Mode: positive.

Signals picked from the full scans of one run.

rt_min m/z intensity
10.19 346.306 4.6e1
10.19 111.120 3.3e1
10.24 209.198 4.5e1
10.41 133.978 3.9e1
10.42 243.894 3.3e1
10.44 143.965 1.2e2
10.44 158.967 5.3e1
10.46 113.968 5.0e1
10.53 111.021 1.3e2
10.53 112.019 5.7e1
10.54 141.963 3.8e1
10.59 184.992 6.0e1
10.61 140.993 5.3e1
10.70 139.995 3.4e1
10.85 139.991 3.5e1
11.04 111.021 1.1e2
11.05 100.511 2.6e2
11.09 133.979 4.1e1
11.12 184.992 5.8e1
11.12 112.019 4.1e1
11.17 158.969 3.9e1
11.26 243.895 3.8e1
11.32 111.021 1.6e2
11.39 139.993 4.0e1
11.41 140.999 4.8e1
11.48 112.020 6.3e1
11.53 186.986 3.6e1
11.55 140.996 4.5e1
11.82 140.996 5.0e1
11.82 113.969 4.4e1
11.95 484.397 3.9e1
12.09 138.984 6.2e1
12.17 140.997 5.2e1
12.19 243.893 3.8e1
12.23 113.968 3.8e1
12.36 140.999 4.4e1
12.43 112.019 5.2e1
12.48 243.894 3.4e1
12.51 149.028 4.8e1
12.53 117.964 6.2e1
12.53 149.026 4.1e1
12.53 279.168 3.3e1
12.55 138.986 6.3e1
12.60 139.993 3.5e1
12.68 138.983 5.6e1
12.70 140.996 5.8e1
12.87 111.021 1.4e2
12.87 112.020 6.2e1
13.14 243.890 4.5e1
13.21 117.964 5.5e1
13.33 133.978 4.6e1
13.48 111.021 1.3e2
13.50 112.020 6.2e1
13.55 182.968 4.5e1
13.55 139.992 3.7e1
13.59 140.996 5.0e1
13.65 614.497 3.7e1
13.67 790.600 4.8e1
13.69 141.002 3.4e1
13.70 790.613 3.9e1
13.77 746.584 7.1e1
13.77 184.989 4.1e1
13.79 113.965 3.4e1
13.81 702.557 7.5e1
13.82 243.892 3.9e1
13.84 658.522 6.3e1
13.87 614.503 6.4e1
13.91 570.481 5.9e1
13.94 138.983 4.3e1
13.96 570.474 6.8e1
13.99 112.019 5.5e1
13.99 139.993 3.3e1
14.03 526.446 5.5e1
14.03 184.991 4.4e1
14.03 747.584 4.3e1
14.03 243.895 4.1e1
14.08 143.964 8.3e1
14.13 182.968 5.0e1
14.20 614.496 5.6e1
14.20 140.996 4.3e1
14.21 427.386 3.6e1
14.28 243.892 4.4e1
14.42 658.532 3.6e1
14.45 117.966 3.3e1
14.57 256.270 6.6e1
14.78 270.285 7.1e1
14.83 282.288 4.1e1
14.90 182.967 4.1e1
15.00 112.020 5.2e1
15.08 101.511 4.3e1
15.12 117.964 6.4e1
15.12 133.979 4.5e1
15.17 140.993 4.0e1
15.17 184.992 3.3e1
15.18 115.968 1.3e2
15.22 111.022 9.5e1
15.24 243.892 6.3e1
15.25 245.889 3.2e1
15.29 145.961 3.3e1
15.30 182.967 5.8e1
15.30 138.982 5.7e1
15.39 112.018 4.8e1
15.39 140.992 3.9e1
15.44 271.279 6.8e2
15.44 272.286 1.6e2
15.46 256.272 4.8e1
15.58 339.357 7.3e1
15.59 385.357 4.6e1
15.64 384.360 1.6e2
15.64 406.343 3.8e1
15.66 338.351 2.7e2
15.66 384.356 2.1e2
15.66 484.424 6.6e1
15.78 408.938 6.2e1
15.78 406.947 4.7e1
15.81 536.184 3.7e1
15.88 271.278 3.3e1
15.95 284.305 1.5e2
15.98 243.895 3.4e1
16.02 310.319 1.9e2
16.43 101.073 2.0e2
16.66 391.294 1.2e2
16.78 610.203 8.7e1
16.94 536.182 1.1e2
17.02 228.203 4.3e1
17.60 102.095 6.4e1
17.60 102.130 4.9e1
17.73 430.925 4.1e1
17.75 226.958 7.0e1
17.75 446.900 4.0e1
17.82 100.511 7.2e2
17.82 139.992 3.5e2
17.82 138.983 2.5e2
17.82 133.981 2.0e2
17.82 101.512 1.5e2
17.82 101.014 1.3e2
17.82 112.021 1.2e2
17.82 103.965 1.0e2
17.82 100.967 9.4e1
17.82 135.977 8.3e1
17.82 185.993 5.3e1
17.82 223.992 5.1e1
17.84 115.968 3.6e2
17.84 182.970 1.9e2
17.84 100.016 1.2e2
17.84 153.968 6.6e1
17.84 109.973 5.2e1
17.84 299.897 4.8e1
17.84 102.509 3.4e1
17.85 154.974 1.5e2
17.85 137.970 1.4e2
17.85 108.965 7.2e1
17.85 178.999 6.4e1
17.85 124.964 4.0e1
17.89 140.958 1.7e2
17.89 270.894 5.9e1
17.90 410.799 4.7e1
17.92 141.962 5.0e2
17.92 271.898 5.4e1
17.92 139.967 4.9e1
17.94 113.966 4.3e2
17.94 186.964 3.0e2
17.94 408.797 1.0e2
17.94 159.973 8.8e1
17.94 111.973 4.9e1
17.94 363.804 4.5e1
17.94 124.962 4.1e1
17.96 128.956 1.2e2
17.96 145.936 1.1e2
17.96 114.974 1.1e2
17.96 246.871 1.0e2
17.96 149.959 3.6e1
17.97 158.965 4.6e2
17.97 258.887 1.3e2
17.97 453.797 9.7e1
17.97 406.799 3.4e1
17.99 130.971 1.0e2
17.99 117.939 7.5e1
18.02 253.862 3.5e1
18.04 302.867 7.9e1
18.04 298.869 6.4e1
18.04 262.872 4.4e1
18.04 439.772 3.4e1
18.06 184.992 8.5e1
18.06 298.863 6.9e1
18.07 441.770 4.1e1
18.09 443.786 4.0e1
18.09 405.763 3.4e1
18.14 154.972 4.3e1
18.31 139.994 3.5e1
18.43 182.976 3.5e1
18.47 114.970 3.4e1
18.58 145.935 6.2e1
18.58 139.991 4.0e1
18.67 186.970 1.2e2
18.67 182.969 3.5e1
18.72 184.991 8.8e1
18.74 141.000 6.6e1
18.86 186.967 8.5e1
18.99 139.991 3.9e1
